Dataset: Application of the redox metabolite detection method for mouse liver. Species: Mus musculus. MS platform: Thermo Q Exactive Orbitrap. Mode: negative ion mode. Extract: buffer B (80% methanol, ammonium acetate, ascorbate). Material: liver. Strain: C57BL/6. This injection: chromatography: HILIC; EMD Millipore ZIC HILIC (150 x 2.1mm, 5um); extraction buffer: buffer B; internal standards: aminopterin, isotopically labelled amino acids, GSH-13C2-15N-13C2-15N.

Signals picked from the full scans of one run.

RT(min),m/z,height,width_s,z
8.84,366.110,3.4e6,12,-
8.85,89.024,4.2e6,18,-
8.85,94.981,3.1e6,12,-
8.85,71.014,1.8e6,10,-
8.85,131.035,4.5e5,33,-
8.85,546.172,3.4e5,12,-
8.85,149.046,2.6e5,34,-
8.85,393.542,2.2e5,6,-
8.87,215.033,2.3e6,15,-
8.87,124.001,2.7e5,15,-
8.87,75.009,2.1e5,30,-
8.87,231.099,2.0e5,13,-
8.90,113.024,3.7e6,33,1
8.90,88.040,1.6e6,6,-
8.90,143.035,9.2e5,36,1
8.90,85.029,6.9e5,34,-
8.90,394.966,5.5e5,4,1
8.90,95.014,4.0e5,34,-
8.90,242.052,2.4e5,13,-
8.92,382.551,1.9e6,12,2
8.92,114.020,1.9e6,6,-
8.92,101.024,1.7e6,4,1
8.92,304.071,1.4e6,19,1
8.92,115.004,1.1e6,7,-
8.92,161.046,1.1e6,27,-
8.92,254.698,6.6e5,15,-
8.92,766.113,6.1e5,12,1
8.92,325.185,5.2e5,24,-
8.92,265.148,4.8e5,23,-
8.92,125.007,4.5e5,7,-
8.92,126.012,4.2e5,7,-
8.92,311.169,4.0e5,28,1
8.92,339.200,2.8e5,23,-
8.92,368.038,2.4e5,15,-
8.92,242.080,2.3e5,15,-
8.95,91.022,8.2e5,6,-
8.95,79.957,4.9e5,9,-
8.95,182.964,4.2e5,345,-
8.95,175.017,2.7e5,9,-
8.95,125.024,2.0e5,39,-
